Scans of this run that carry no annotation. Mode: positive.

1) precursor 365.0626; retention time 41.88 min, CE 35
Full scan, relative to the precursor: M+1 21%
<moz>347.222 201.043 259.107 348.212 261.270 243.206 217.018 175.038 220.096 231.086</moz>
<h>100.0 66.3 51.8 49.5 46.5 35.3 27.8 20.5 20.3 19.4</h>

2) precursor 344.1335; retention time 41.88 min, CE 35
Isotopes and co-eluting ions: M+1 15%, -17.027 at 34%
<moz>327.235 326.250 256.125 224.192 223.034 299.010 255.193 309.078 165.123 166.028</moz>
<h>100.0 62.7 33.2 24.9 23.0 19.8 13.4 9.0 9.0 8.6</h>

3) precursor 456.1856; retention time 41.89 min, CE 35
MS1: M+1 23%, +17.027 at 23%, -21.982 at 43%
<moz>294.097 204.046 438.213 308.123 324.118 306.280 437.363 366.266 411.326 143.022</moz>
<h>100.0 48.3 30.6 25.3 13.1 12.7 12.7 10.5 8.8 8.7</h>

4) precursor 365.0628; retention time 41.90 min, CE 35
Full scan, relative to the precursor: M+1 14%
<moz>347.191 348.210 259.150 346.229 201.022 261.156 243.118 321.239 220.131 217.087</moz>
<h>100.0 39.9 34.2 32.7 32.5 31.0 24.1 19.6 17.1 15.3</h>

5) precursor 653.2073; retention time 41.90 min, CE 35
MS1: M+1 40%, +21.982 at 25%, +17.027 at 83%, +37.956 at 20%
<moz>635.358 636.482 521.292 477.265 550.531 486.389 617.647 492.520 600.395 625.536</moz>
<h>100.0 56.1 32.2 17.5 15.6 12.9 11.1 10.3 10.1 9.2</h>

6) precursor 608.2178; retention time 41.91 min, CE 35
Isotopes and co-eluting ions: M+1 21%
<moz>393.074 247.045 289.112 428.881 205.105 589.271 375.070 590.318 181.058 446.438</moz>
<h>100.0 71.3 68.9 64.8 59.0 35.0 21.8 20.8 18.8 18.4</h>

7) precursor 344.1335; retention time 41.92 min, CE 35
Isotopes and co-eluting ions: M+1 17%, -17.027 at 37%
<moz>327.360 326.378 256.098 224.161 223.084 164.888 309.244 166.057 298.734 259.119</moz>
<h>100.0 38.2 30.5 27.1 24.2 10.5 7.5 7.3 6.6 6.3</h>

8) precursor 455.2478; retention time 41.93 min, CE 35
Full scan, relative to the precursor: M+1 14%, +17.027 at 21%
<moz>294.082 204.067 438.259 324.141 308.139 306.144 366.179 186.125 276.219 437.519</moz>
<h>100.0 55.6 21.0 18.0 16.2 10.5 9.3 9.2 9.1 7.3</h>

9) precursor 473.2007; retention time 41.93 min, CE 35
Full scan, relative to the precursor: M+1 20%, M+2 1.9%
<moz>456.200 455.109 429.226 430.222 457.092 207.112 260.119 321.023 327.269 208.116</moz>
<h>100.0 62.8 48.5 47.7 31.4 23.2 22.4 18.3 18.0 15.7</h>

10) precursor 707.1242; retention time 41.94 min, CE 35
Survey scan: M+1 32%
<moz>689.371 688.400 544.967 436.166 617.318 674.476 321.322 381.158 565.239 677.381</moz>
<h>100.0 63.4 44.1 37.4 30.1 27.9 21.3 20.2 17.3 13.3</h>

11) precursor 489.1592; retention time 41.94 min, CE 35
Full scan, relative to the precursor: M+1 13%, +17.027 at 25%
<moz>471.309 470.307 327.202 453.435 444.163 309.299 326.193 445.317 177.093 357.056</moz>
<h>100.0 99.4 27.0 24.0 17.0 13.5 12.0 9.9 9.1 8.7</h>

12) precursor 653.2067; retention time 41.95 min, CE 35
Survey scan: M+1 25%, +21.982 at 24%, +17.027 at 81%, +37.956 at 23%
<moz>635.287 636.402 521.500 617.256 550.498 477.417 609.618 492.349 468.371 486.196</moz>
<h>100.0 58.5 33.0 18.3 14.8 11.2 10.1 9.7 8.1 7.9</h>

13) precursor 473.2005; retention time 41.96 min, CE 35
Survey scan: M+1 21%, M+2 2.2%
<moz>456.148 457.083 430.268 208.136 260.216 327.160 429.398 307.916 321.006 207.020</moz>
<h>100.0 52.7 52.4 27.8 24.9 17.2 15.2 14.5 13.5 12.7</h>

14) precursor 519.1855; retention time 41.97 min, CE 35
<moz>357.266 356.172 327.154 339.121 473.113 501.197 271.228 475.316 500.447 207.052</moz>
<h>100.0 87.5 38.0 31.3 28.8 24.1 17.9 17.7 14.9 13.7</h>

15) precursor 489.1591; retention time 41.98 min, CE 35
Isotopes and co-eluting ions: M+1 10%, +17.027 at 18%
<moz>470.316 471.238 327.250 443.133 335.239 452.797 453.451 339.026 357.199 445.233</moz>
<h>100.0 63.9 31.8 21.1 18.3 17.8 16.2 15.1 14.5 14.4</h>

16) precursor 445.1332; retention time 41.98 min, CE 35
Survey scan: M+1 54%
<moz>197.038 427.191 263.101 305.142 239.081 221.021 391.202 409.275 294.717 426.281</moz>
<h>100.0 56.1 26.6 20.7 18.8 15.7 13.8 12.5 11.5 10.8</h>

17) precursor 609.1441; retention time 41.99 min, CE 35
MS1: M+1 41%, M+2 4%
<moz>271.083 433.059 392.942 428.765</moz>
<h>100.0 6.5 3.4 2.5</h>

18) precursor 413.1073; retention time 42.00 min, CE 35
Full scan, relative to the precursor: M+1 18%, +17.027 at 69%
<moz>394.202 395.168 403.856 251.225 367.220 377.286 376.250 366.110 369.324 371.262</moz>
<h>100.0 79.1 11.7 10.8 10.1 8.7 8.5 7.7 6.7 5.9</h>

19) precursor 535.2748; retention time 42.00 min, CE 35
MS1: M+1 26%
<moz>517.191 287.097 491.334 211.039 359.278 373.118 371.131 516.578 269.146 449.213</moz>
<h>100.0 93.9 57.9 55.0 54.6 50.8 32.4 32.1 23.8 23.3</h>

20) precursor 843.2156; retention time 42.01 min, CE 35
<moz>711.143 463.312 549.260 681.241 301.112 680.459 595.386 685.310 824.471 825.352</moz>
<h>100.0 85.6 62.5 53.4 45.8 34.7 14.4 11.7 7.5 7.5</h>

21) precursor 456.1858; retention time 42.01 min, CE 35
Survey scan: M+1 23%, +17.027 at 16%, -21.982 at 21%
<moz>294.105 204.065 438.238 308.110 324.127 366.191 413.261 295.228 306.175 439.314</moz>
<h>100.0 45.1 23.7 20.8 15.7 11.5 10.5 10.2 10.1 9.6</h>

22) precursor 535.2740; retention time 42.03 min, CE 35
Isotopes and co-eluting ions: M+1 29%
<moz>372.976 517.254 211.125 287.224 359.361 516.520 491.181 371.209 388.271 525.789</moz>
<h>100.0 62.6 54.7 40.7 33.6 28.1 23.3 9.7 9.5 8.9</h>

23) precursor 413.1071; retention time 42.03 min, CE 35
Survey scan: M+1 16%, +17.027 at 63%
<moz>394.272 395.157 367.222 369.238 248.894 231.007 377.142 251.138 366.368 350.188</moz>
<h>100.0 71.3 14.7 11.8 11.2 10.2 8.9 8.0 7.8 7.3</h>

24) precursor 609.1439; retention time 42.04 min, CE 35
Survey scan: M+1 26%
<moz>272.078 271.093 303.099 465.114 273.188 434.134 433.251 448.181</moz>
<h>100.0 98.0 80.2 18.2 12.8 8.7 2.9 2.4</h>

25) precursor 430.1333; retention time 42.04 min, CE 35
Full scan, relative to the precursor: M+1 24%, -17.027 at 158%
<moz>248.841 230.896 395.137 377.005 126.999 394.386 411.398 367.319 189.069 359.003</moz>
<h>100.0 84.2 48.0 25.2 13.1 11.3 9.9 9.0 6.8 6.2</h>

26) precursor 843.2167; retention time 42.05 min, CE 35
<moz>711.221 463.302 549.213 681.242 301.137 595.313 680.174 286.092 505.222 625.299</moz>
<h>100.0 86.6 81.4 63.6 55.3 23.3 11.5 6.9 6.6 5.9</h>

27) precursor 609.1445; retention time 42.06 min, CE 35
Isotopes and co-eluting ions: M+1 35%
<moz>303.085 272.080 271.079 465.034 273.033 434.173 592.303 447.268 435.278 433.020</moz>
<h>100.0 83.0 75.3 19.1 11.6 6.4 2.4 2.1 2.1 2.1</h>

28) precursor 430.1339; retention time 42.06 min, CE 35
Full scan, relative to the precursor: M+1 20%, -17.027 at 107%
<moz>248.940 231.046 395.129 377.012 248.305 127.003 411.924 359.088 273.126 189.046</moz>
<h>100.0 88.4 42.1 39.3 31.7 19.0 14.9 10.3 9.5 8.3</h>

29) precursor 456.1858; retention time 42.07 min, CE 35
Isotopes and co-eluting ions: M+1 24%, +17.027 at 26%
<moz>294.115 204.068 413.236 295.158 438.283 308.243 439.215 306.251 324.062 366.169</moz>
<h>100.0 37.9 29.6 27.9 23.5 19.5 18.8 16.1 15.3 10.3</h>

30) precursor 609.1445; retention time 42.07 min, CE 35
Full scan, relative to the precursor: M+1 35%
<moz>271.057 272.100 433.085</moz>
<h>100.0 15.8 5.9</h>

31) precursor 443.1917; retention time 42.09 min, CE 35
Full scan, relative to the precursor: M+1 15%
<moz>263.027 425.166 313.181 233.086 424.457 397.016 281.026 245.126 399.307 215.133</moz>
<h>100.0 39.4 31.2 25.1 20.1 10.8 10.8 8.5 7.0 6.3</h>

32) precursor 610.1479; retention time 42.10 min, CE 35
<moz>271.095 272.202 433.080</moz>
<h>100.0 14.7 6.4</h>

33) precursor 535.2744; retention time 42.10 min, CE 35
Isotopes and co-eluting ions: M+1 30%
<moz>518.149 374.048 414.979 492.461 527.110 373.203 371.232 389.205 316.999 210.799</moz>
<h>100.0 74.5 63.9 60.3 47.2 32.7 27.8 22.4 18.7 17.9</h>

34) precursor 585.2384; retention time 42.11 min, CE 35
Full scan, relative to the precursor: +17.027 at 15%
<moz>567.439 409.246 566.652 541.223 544.112 424.824 319.195 390.789 337.156 423.113</moz>
<h>100.0 60.8 51.0 30.0 17.3 17.0 16.8 16.5 12.7 11.8</h>

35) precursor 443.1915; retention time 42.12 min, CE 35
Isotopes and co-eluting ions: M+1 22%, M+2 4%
<moz>263.013 425.227 313.194 233.075 424.457 281.043 397.108 280.317 135.077 399.270</moz>
<h>100.0 30.5 28.8 21.4 19.1 13.0 11.3 6.4 5.7 4.7</h>

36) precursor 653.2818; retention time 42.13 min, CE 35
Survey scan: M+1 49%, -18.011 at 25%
<moz>635.262 634.578 617.398 636.241 538.483 357.195 468.287 625.497 489.052 573.318</moz>
<h>100.0 32.0 14.6 11.3 7.0 5.1 5.1 4.6 4.5 4.3</h>

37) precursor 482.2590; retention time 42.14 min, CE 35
<moz>171.002 153.080 464.291 465.371 332.883 320.154 473.230 436.267 302.287 317.143</moz>
<h>100.0 63.4 35.2 14.5 9.8 9.1 7.9 7.8 7.4 6.1</h>

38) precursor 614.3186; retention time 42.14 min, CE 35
<moz>596.297 304.161 306.148 305.137 569.388 303.092 595.375 365.984 570.246 467.753</moz>
<h>100.0 79.1 77.5 71.9 45.1 43.3 38.7 35.4 26.5 24.6</h>

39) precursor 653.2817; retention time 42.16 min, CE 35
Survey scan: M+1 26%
<moz>635.285 634.493 617.332 636.364 357.235 339.156 538.154 573.406 261.064 468.468</moz>
<h>100.0 32.2 15.9 11.9 8.7 7.0 5.4 5.1 4.6 4.1</h>

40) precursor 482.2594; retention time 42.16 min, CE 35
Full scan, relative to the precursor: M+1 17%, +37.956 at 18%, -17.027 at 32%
<moz>170.959 153.072 464.484 463.781 333.006 320.208 465.355 285.045 436.311 314.805</moz>
<h>100.0 61.6 27.5 26.3 11.3 10.4 9.2 8.3 7.8 7.6</h>

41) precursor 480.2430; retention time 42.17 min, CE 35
<moz>462.224 151.149 436.431 444.346 169.035 318.231 463.118 434.464 433.745 348.123</moz>
<h>100.0 49.6 38.6 38.1 33.9 27.1 24.9 21.4 21.2 21.0</h>

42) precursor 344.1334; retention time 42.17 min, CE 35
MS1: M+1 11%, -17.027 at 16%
<moz>223.137 255.123 326.157 327.002 257.048 325.314 298.247</moz>
<h>100.0 11.0 9.8 5.1 3.6 3.5 2.1</h>

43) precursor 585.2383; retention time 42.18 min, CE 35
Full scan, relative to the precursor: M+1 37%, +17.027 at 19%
<moz>567.359 566.361 408.865 541.276 549.337 391.008 511.443 540.477 464.490 282.981</moz>
<h>100.0 75.7 47.6 41.3 28.1 27.6 26.9 22.4 16.7 15.8</h>

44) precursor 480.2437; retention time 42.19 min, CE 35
<moz>462.368 151.067 169.126 434.331 315.260 444.368 436.357 470.919 452.357 420.508</moz>
<h>100.0 74.0 67.9 50.6 47.4 37.7 30.2 29.4 24.9 23.7</h>

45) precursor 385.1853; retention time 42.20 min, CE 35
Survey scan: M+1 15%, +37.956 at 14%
<moz>223.099 205.056 179.016 163.122</moz>
<h>100.0 30.1 2.6 2.5</h>

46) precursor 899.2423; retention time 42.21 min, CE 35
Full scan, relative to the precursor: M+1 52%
<moz>317.108 651.133 881.428 767.185 359.245 565.184 519.123 633.267 880.450 547.253</moz>
<h>100.0 90.8 18.0 14.8 11.8 10.8 9.7 9.5 9.1 7.1</h>

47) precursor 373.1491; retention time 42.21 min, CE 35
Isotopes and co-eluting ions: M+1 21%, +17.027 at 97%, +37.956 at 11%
<moz>354.713 313.238 355.406 271.179 329.865 241.279 193.063 345.297 150.154 149.188</moz>
<h>100.0 46.2 38.9 20.2 14.6 14.0 12.6 11.7 11.3 11.2</h>

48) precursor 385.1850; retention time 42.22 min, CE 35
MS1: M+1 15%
<moz>223.092 205.156 179.102 163.044</moz>
<h>100.0 30.9 3.2 2.8</h>

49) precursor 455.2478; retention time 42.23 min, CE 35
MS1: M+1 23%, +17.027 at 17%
<moz>272.106 290.094 411.300 437.180 273.095 436.168 291.143 408.997 254.223 293.076</moz>
<h>100.0 99.0 68.7 45.5 32.0 27.4 22.8 15.2 12.4 8.9</h>

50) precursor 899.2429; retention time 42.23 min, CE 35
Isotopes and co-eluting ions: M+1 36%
<moz>317.129 651.175 359.225 565.155 547.191 519.251 880.512 633.384 881.393 767.346</moz>
<h>100.0 96.3 16.7 14.4 13.5 11.6 10.9 9.2 8.5 8.2</h>

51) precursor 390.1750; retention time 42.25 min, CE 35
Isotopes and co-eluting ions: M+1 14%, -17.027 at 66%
<moz>210.838 164.990 146.982 371.189 149.071 209.098 227.044 345.234 371.845 175.068</moz>
<h>100.0 18.9 9.5 7.9 6.0 5.8 5.6 4.1 2.5 2.2</h>

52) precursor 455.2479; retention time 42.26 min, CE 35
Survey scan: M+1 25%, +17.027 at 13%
<moz>290.100 272.072 411.220 437.269 436.193 273.155 291.196 254.110 244.209 144.030</moz>
<h>100.0 89.3 35.1 32.7 30.5 22.6 20.9 10.4 7.4 7.1</h>

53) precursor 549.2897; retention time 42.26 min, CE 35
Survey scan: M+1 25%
<moz>417.040 219.144 254.879 531.196 503.058 301.253 373.128 369.175 387.211 237.204</moz>
<h>100.0 70.4 66.5 49.9 49.5 46.7 41.7 36.5 36.4 29.6</h>

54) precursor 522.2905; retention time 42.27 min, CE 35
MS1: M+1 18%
<moz>503.951 504.661 478.332 486.356 346.211 512.669 355.080 490.335 360.185 340.145</moz>
<h>100.0 54.8 54.0 46.3 31.9 24.2 24.2 22.6 22.4 21.0</h>

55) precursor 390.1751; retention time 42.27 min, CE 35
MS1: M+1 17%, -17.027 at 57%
<moz>210.852 164.970 147.065 371.304 209.122 149.035 226.974 228.085 345.248 150.144</moz>
<h>100.0 15.4 9.0 8.3 6.4 4.6 4.2 4.0 3.3 2.3</h>

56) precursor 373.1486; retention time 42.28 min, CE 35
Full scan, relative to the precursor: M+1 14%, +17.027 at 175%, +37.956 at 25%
<moz>355.275 354.239 341.200 326.932 312.211 227.074 343.121 337.246 313.090 163.162</moz>
<h>100.0 79.8 41.1 23.4 23.4 22.2 21.7 19.5 19.3 19.0</h>

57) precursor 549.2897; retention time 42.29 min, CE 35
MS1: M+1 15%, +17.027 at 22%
<moz>531.341 254.921 301.165 387.084 373.174 211.034 503.394 219.152 539.979 513.205</moz>
<h>100.0 77.3 72.7 71.9 67.5 67.0 44.5 38.5 35.0 34.9</h>

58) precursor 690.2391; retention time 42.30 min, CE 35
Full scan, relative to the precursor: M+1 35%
<moz>420.272 288.131 558.231 270.155 540.436 402.311 252.159 384.353 271.109 672.330</moz>
<h>100.0 59.0 52.2 45.3 22.5 21.5 21.1 18.8 8.3 7.7</h>

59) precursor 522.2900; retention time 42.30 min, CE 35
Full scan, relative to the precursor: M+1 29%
<moz>504.039 478.399 458.153 274.012 505.787 390.210 499.423 456.280 346.184 400.252</moz>
<h>100.0 35.0 29.6 27.5 25.3 21.1 20.5 19.4 17.9 16.0</h>

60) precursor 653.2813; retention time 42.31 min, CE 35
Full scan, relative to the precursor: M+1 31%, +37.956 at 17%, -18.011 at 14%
<moz>635.269 636.349 357.206 442.225 358.223 340.222 539.418 618.297 619.383 441.310</moz>
<h>100.0 69.2 15.7 15.7 14.7 12.1 10.6 10.5 9.9 9.6</h>

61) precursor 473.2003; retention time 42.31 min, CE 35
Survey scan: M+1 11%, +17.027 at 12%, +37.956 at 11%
<moz>429.266 207.058 455.310 454.439 456.171 427.172 311.150 225.007 293.160 249.070</moz>
<h>100.0 97.6 88.7 71.0 50.2 28.5 24.1 19.4 19.3 16.3</h>

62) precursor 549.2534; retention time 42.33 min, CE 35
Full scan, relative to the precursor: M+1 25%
<moz>211.085 372.958 301.187 531.238 219.113 254.882 193.171 175.119 530.240 387.272</moz>
<h>100.0 64.3 38.4 36.4 32.1 28.6 26.0 25.3 23.6 21.8</h>

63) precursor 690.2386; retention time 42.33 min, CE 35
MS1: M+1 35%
<moz>420.284 288.130 558.200 270.164 540.362 402.271 252.153 258.210 384.281 271.115</moz>
<h>100.0 61.4 41.4 38.3 23.1 18.5 17.0 12.3 11.6 10.8</h>

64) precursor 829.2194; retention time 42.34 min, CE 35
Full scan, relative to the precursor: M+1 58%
<moz>301.099 286.003 796.342 671.337 653.318</moz>
<h>100.0 9.3 8.4 4.9 3.2</h>

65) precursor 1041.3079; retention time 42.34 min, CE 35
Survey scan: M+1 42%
<moz>793.267 1023.204 945.244 1022.410 471.160 893.653 613.300 967.915 914.119 775.475</moz>
<h>100.0 43.8 43.7 42.0 41.5 34.2 24.8 24.5 24.1 24.0</h>

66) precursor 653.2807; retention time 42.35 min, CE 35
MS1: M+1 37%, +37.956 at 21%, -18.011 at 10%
<moz>635.299 636.320 442.269 358.224 357.207 619.313 340.303 539.391 339.291 617.264</moz>
<h>100.0 78.9 20.8 19.1 18.3 13.2 11.4 9.9 9.6 8.5</h>

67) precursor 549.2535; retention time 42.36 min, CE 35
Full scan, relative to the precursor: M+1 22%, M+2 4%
<moz>211.150 373.086 193.063 531.347 530.701 301.165 175.187 505.209 357.252 503.093</moz>
<h>100.0 65.4 38.8 33.6 29.8 17.0 12.3 11.9 11.2 10.3</h>

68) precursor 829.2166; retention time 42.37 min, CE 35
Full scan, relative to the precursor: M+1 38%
<moz>301.131 286.224 796.363 671.223 653.341 258.134</moz>
<h>100.0 8.7 8.2 5.9 3.0 2.5</h>

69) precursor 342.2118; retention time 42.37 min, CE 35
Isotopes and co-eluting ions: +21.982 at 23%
<moz>162.993 324.292 325.034 314.356 135.058 296.208 107.015 251.282 300.203 267.878</moz>
<h>100.0 29.7 15.3 13.4 7.1 4.5 4.3 3.1 2.8 2.7</h>

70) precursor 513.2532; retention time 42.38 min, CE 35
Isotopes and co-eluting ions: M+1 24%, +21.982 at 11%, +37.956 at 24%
<moz>495.197 351.052 469.207 494.327 338.987 334.124 287.014 320.999 452.681 333.190</moz>
<h>100.0 76.3 73.0 33.9 27.0 22.5 21.5 20.9 16.5 15.9</h>

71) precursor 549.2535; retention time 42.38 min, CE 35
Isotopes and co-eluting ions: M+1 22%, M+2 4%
<moz>532.157 386.256 506.372 403.243 514.247 212.167 388.296 373.314 302.216 518.274</moz>
<h>100.0 30.1 23.4 18.0 17.0 16.6 16.5 15.5 15.1 13.9</h>

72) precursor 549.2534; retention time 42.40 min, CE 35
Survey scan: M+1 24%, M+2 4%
<moz>532.221 386.232 531.523 374.117 211.241 506.299 388.314 403.354 309.144 387.435</moz>
<h>100.0 47.5 37.0 33.0 32.9 28.5 28.2 21.7 21.2 19.7</h>

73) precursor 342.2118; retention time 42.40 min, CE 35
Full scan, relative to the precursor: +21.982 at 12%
<moz>163.037 324.237 324.947 314.260 323.221 333.151 135.023 282.138</moz>
<h>100.0 29.4 12.2 6.4 5.9 5.2 2.9 2.7</h>

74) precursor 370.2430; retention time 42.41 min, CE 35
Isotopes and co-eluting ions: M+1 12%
<moz>163.082 208.229 177.122 177.987 193.053 351.033 352.223 361.236 215.100 324.117</moz>
<h>100.0 22.9 8.4 6.9 6.1 5.9 5.7 4.3 3.8 3.7</h>

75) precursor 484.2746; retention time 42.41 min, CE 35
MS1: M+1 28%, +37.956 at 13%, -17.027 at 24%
<moz>466.353 335.191 467.239 353.243 475.030 420.438 391.148 438.369 275.110 398.257</moz>
<h>100.0 36.0 35.3 9.3 8.1 7.1 5.5 4.9 3.8 3.5</h>

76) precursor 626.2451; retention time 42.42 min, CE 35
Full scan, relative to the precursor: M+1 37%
<moz>330.196 511.304 442.239 261.113 312.234 608.303 539.249 607.336 282.247 609.277</moz>
<h>100.0 98.1 53.1 45.0 26.8 20.4 12.2 11.0 9.4 9.1</h>

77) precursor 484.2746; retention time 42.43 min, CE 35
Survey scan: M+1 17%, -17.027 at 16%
<moz>466.381 335.225 467.280 448.338 475.133 353.321 420.287 422.385 391.212 438.497</moz>
<h>100.0 36.3 35.6 15.4 8.9 8.6 5.6 4.3 4.3 3.6</h>

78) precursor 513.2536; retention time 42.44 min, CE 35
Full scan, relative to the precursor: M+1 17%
<moz>495.243 351.054 469.239 494.291 503.994 287.127 269.146 477.405 479.681 174.933</moz>
<h>100.0 75.0 51.0 49.6 38.3 22.7 20.8 19.2 17.0 16.3</h>

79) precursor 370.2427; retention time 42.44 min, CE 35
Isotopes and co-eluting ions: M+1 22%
<moz>163.053 208.128 352.151 192.971 194.145 351.269 178.126 177.076 340.100 334.246</moz>
<h>100.0 18.3 7.8 5.0 4.3 4.2 3.2 3.0 2.6 2.4</h>

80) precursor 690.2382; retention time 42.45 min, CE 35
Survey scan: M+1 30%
<moz>420.290 258.136 240.140 271.133 421.365 259.155 270.284 433.159 288.223 402.209</moz>
<h>100.0 32.9 20.8 16.5 15.7 5.5 4.5 3.0 3.0 2.9</h>

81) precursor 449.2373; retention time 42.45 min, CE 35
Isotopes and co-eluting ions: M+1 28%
<moz>431.274 430.299 287.148 286.355 405.189 269.073 413.306 358.263 251.120 402.991</moz>
<h>100.0 67.5 64.1 27.1 27.1 23.2 23.1 21.1 19.9 19.7</h>

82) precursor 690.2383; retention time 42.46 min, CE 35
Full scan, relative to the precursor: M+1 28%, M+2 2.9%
<moz>420.289 258.134 240.075 421.362 271.107 259.206 402.319 288.169 558.260 272.233</moz>
<h>100.0 33.6 21.4 16.1 14.4 4.9 2.8 2.8 2.3 2.2</h>

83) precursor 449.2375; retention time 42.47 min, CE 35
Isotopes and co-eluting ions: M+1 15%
<moz>287.277 431.285 413.340 405.148 359.344 251.206 432.352 412.299 269.163 440.431</moz>
<h>100.0 96.1 34.3 31.3 23.1 22.7 22.2 20.9 18.9 17.1</h>

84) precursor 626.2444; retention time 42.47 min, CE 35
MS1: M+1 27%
<moz>511.376 330.280 442.249 261.108 312.235 608.329 539.288 607.396 397.212 609.449</moz>
<h>100.0 88.3 44.1 42.4 26.1 20.0 13.2 10.7 10.2 9.1</h>

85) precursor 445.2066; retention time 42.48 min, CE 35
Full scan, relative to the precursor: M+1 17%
<moz>427.359 426.690 265.271 283.234 197.193 313.151 401.313 435.471 408.961 436.348</moz>
<h>100.0 53.1 51.9 39.1 36.7 26.6 22.2 20.3 18.8 18.2</h>

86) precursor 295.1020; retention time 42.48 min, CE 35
<moz>277.189 276.278 249.063 259.192 173.929 115.021 241.060 144.974 233.053 267.106</moz>
<h>100.0 29.6 29.2 25.6 19.2 18.7 12.7 10.5 10.4 7.8</h>

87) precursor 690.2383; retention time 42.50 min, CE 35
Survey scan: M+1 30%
<moz>421.270 420.279 258.158 271.128 270.153 240.173 422.248 259.137 241.219 272.069</moz>
<h>100.0 88.3 33.4 29.8 29.0 22.9 19.8 19.3 17.8 16.9</h>

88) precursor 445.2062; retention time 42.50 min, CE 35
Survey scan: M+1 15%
<moz>427.280 283.061 265.315 435.829 197.154 401.150 313.247 378.993 409.399 385.298</moz>
<h>100.0 54.6 49.5 41.2 38.8 22.3 20.8 17.2 16.9 16.6</h>

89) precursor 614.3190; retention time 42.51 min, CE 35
<moz>569.153 570.359 595.522 596.497 451.346 452.247 505.051 438.215 564.180 209.111</moz>
<h>100.0 84.2 76.9 75.6 34.9 31.6 31.2 29.5 23.5 22.6</h>

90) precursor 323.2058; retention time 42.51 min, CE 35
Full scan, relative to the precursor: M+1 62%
<moz>305.157 291.176 161.040 295.155 263.157 251.171 308.154 259.068 313.876 287.332</moz>
<h>100.0 83.4 37.7 18.3 18.0 16.4 14.7 14.6 14.0 13.8</h>

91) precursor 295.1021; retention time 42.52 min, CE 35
<moz>277.094 276.267 248.967 285.989 258.992 174.028 241.120 233.145 145.025 115.007</moz>
<h>100.0 49.8 37.8 21.1 18.8 13.7 11.5 11.5 9.3 8.9</h>

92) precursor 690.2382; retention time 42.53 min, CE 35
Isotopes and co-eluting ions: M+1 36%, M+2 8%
<moz>421.271 420.270 271.115 270.138 559.316 541.317 422.271 272.123 258.134 240.150</moz>
<h>100.0 78.4 76.5 70.6 30.8 30.1 24.5 24.3 22.7 21.4</h>

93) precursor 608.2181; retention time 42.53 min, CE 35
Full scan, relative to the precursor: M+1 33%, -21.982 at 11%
<moz>591.478 393.137 289.186 247.089 205.065 429.013 589.305 374.955 410.970 422.318</moz>
<h>100.0 25.5 25.1 22.2 22.0 20.6 19.4 19.4 15.8 15.2</h>

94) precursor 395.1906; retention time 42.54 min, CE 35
<moz>377.214 359.159 349.107 351.143 248.851 231.159 146.933 291.194 230.177 272.936</moz>
<h>100.0 20.8 19.1 18.8 16.3 14.6 13.1 11.8 10.3 9.2</h>

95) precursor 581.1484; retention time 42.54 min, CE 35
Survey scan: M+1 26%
<moz>287.083 449.118 419.158</moz>
<h>100.0 43.6 3.9</h>

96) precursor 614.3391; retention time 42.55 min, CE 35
<moz>570.455 596.395 452.188 484.216 569.318 595.325 451.365 438.446 366.268 365.230</moz>
<h>100.0 60.8 28.8 25.6 22.0 17.1 14.6 13.1 12.5 12.1</h>

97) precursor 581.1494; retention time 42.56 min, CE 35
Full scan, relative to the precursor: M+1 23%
<moz>287.060 449.094 419.140</moz>
<h>100.0 44.5 3.5</h>

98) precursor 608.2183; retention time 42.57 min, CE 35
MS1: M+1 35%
<moz>591.428 393.023 247.065 205.154 428.852 289.135 590.625 410.986 181.152 375.035</moz>
<h>100.0 84.6 62.6 60.1 52.6 46.2 36.8 31.7 20.3 18.7</h>

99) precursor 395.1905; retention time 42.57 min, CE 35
<moz>376.998 351.261 291.177 359.202 385.867 249.031 146.909 372.115 341.027 187.031</moz>
<h>100.0 15.6 11.7 10.4 9.7 9.1 9.1 8.5 8.1 8.1</h>

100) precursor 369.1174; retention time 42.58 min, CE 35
<moz>193.110 235.175 215.033 351.038 333.212 277.050 140.912 137.022 196.982 187.039</moz>
<h>100.0 39.8 36.4 36.2 28.7 12.1 6.7 6.0 5.9 5.6</h>

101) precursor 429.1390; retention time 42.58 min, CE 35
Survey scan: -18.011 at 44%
<moz>411.139 410.331 290.154 393.128 205.091 289.072 247.135 385.289 392.462 420.080</moz>
<h>100.0 81.3 52.1 49.5 44.8 40.4 38.0 37.5 36.8 32.8</h>

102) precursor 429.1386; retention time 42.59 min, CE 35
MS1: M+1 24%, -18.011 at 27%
<moz>411.170 410.322 393.072 289.096 204.951 385.185 247.118 181.021 290.140 392.448</moz>
<h>100.0 89.8 80.0 44.3 40.9 38.3 31.4 30.1 28.5 26.4</h>

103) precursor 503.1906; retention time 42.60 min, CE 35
<moz>371.301 485.321 323.137 441.281 484.508 416.421 421.875 442.215 275.170 341.075</moz>
<h>100.0 49.3 34.8 32.0 22.7 17.9 17.1 14.5 14.0 11.2</h>

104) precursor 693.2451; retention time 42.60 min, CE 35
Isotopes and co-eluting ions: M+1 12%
<moz>270.254 271.170 422.314 560.313 272.118 421.286 542.286 420.257 288.193 289.172</moz>
<h>100.0 83.2 66.7 66.2 61.2 53.7 48.3 35.6 28.7 21.1</h>

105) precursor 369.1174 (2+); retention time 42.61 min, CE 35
<moz>193.092 333.163 235.109 351.086 214.932 350.257 277.059 140.849 233.034 304.967</moz>
<h>100.0 34.0 30.7 28.5 23.1 18.8 13.8 9.7 8.6 7.0</h>

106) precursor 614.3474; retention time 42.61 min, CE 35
<moz>570.285 569.275 596.286 452.341 528.123 408.200 451.224 366.178 365.232 595.313</moz>
<h>100.0 21.8 18.5 16.1 7.8 6.4 5.8 5.1 5.1 5.1</h>

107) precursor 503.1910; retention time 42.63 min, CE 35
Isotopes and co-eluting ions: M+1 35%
<moz>371.286 485.182 335.282 285.015 401.272 457.223 439.481 431.468 201.227 449.490</moz>
<h>100.0 44.3 37.0 25.1 24.9 19.0 16.8 16.3 15.1 14.3</h>

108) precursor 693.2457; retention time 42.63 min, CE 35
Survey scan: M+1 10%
<moz>270.159 271.184 422.249 272.144 560.321 421.298 542.313 420.350 288.178 403.294</moz>
<h>100.0 96.0 73.0 67.6 60.4 50.2 43.8 40.8 24.0 20.0</h>

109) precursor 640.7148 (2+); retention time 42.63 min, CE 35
<moz>622.437 301.053 478.371 477.411 463.907 479.534 631.913 623.402 553.584 302.288</moz>
<h>100.0 64.3 38.0 31.4 29.0 19.3 18.7 16.8 15.5 15.1</h>

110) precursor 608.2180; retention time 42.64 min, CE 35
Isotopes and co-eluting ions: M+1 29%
<moz>591.322 393.041 271.047 289.049 428.950 247.083 205.146 433.294 428.190 590.325</moz>
<h>100.0 43.9 24.9 19.6 19.2 19.1 18.3 13.9 10.6 8.2</h>

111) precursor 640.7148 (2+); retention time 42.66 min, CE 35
<moz>622.339 623.256 301.259 302.357 574.560 579.268 604.230 580.739 597.388 438.280</moz>
<h>100.0 94.5 79.9 56.7 56.5 48.9 42.3 32.5 31.5 26.0</h>

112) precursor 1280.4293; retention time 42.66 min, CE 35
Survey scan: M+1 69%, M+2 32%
<moz>1262.654 1245.563 645.186 1116.878 700.250 511.600 1250.038 556.636</moz>
<h>100.0 99.5 95.8 43.2 36.5 28.2 23.2 13.1</h>

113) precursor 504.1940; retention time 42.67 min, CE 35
<moz>481.521 472.299 372.989 441.313 426.273 371.108 407.182 342.202 241.223 311.188</moz>
<h>100.0 92.1 61.5 61.2 56.3 52.0 49.9 48.1 42.0 41.0</h>

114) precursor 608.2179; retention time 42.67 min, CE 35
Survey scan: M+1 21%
<moz>591.453 205.132 428.852 393.152 289.138 247.099 410.701 433.146 590.596 271.144</moz>
<h>100.0 82.1 73.2 65.8 61.9 52.7 41.0 23.0 20.5 19.6</h>

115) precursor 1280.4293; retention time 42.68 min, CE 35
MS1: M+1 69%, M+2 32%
<moz>1263.028 1249.587 1236.927 981.201</moz>
<h>100.0 79.8 46.8 46.5</h>

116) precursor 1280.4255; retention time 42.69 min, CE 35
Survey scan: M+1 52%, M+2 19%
<moz>1261.711 1235.918 690.607 876.648 739.725 762.538 1262.862 691.837</moz>
<h>100.0 81.4 58.2 48.0 38.1 33.2 23.9 21.0</h>

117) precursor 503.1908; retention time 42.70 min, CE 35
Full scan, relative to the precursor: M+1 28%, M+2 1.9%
<moz>324.204 342.279 486.358 312.081 487.659 323.125 485.461 340.997 442.263 411.432</moz>
<h>100.0 46.2 39.4 26.1 18.7 18.3 15.2 14.6 12.0 11.7</h>

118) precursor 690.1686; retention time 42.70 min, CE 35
<moz>270.144 420.322 558.335 540.348 288.234 402.264 384.299 271.069 457.244 379.241</moz>
<h>100.0 51.6 34.8 30.5 19.5 16.4 14.2 11.4 7.1 6.6</h>

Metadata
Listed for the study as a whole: Petroselinum crispum, blank sample
MS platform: LTQ-FT (Thermo Fisher Scientific)
This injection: tissue: shoot; cultivar: Paramount; organism: Petroselinum crispum
Study: LC-MS analysis of parsley
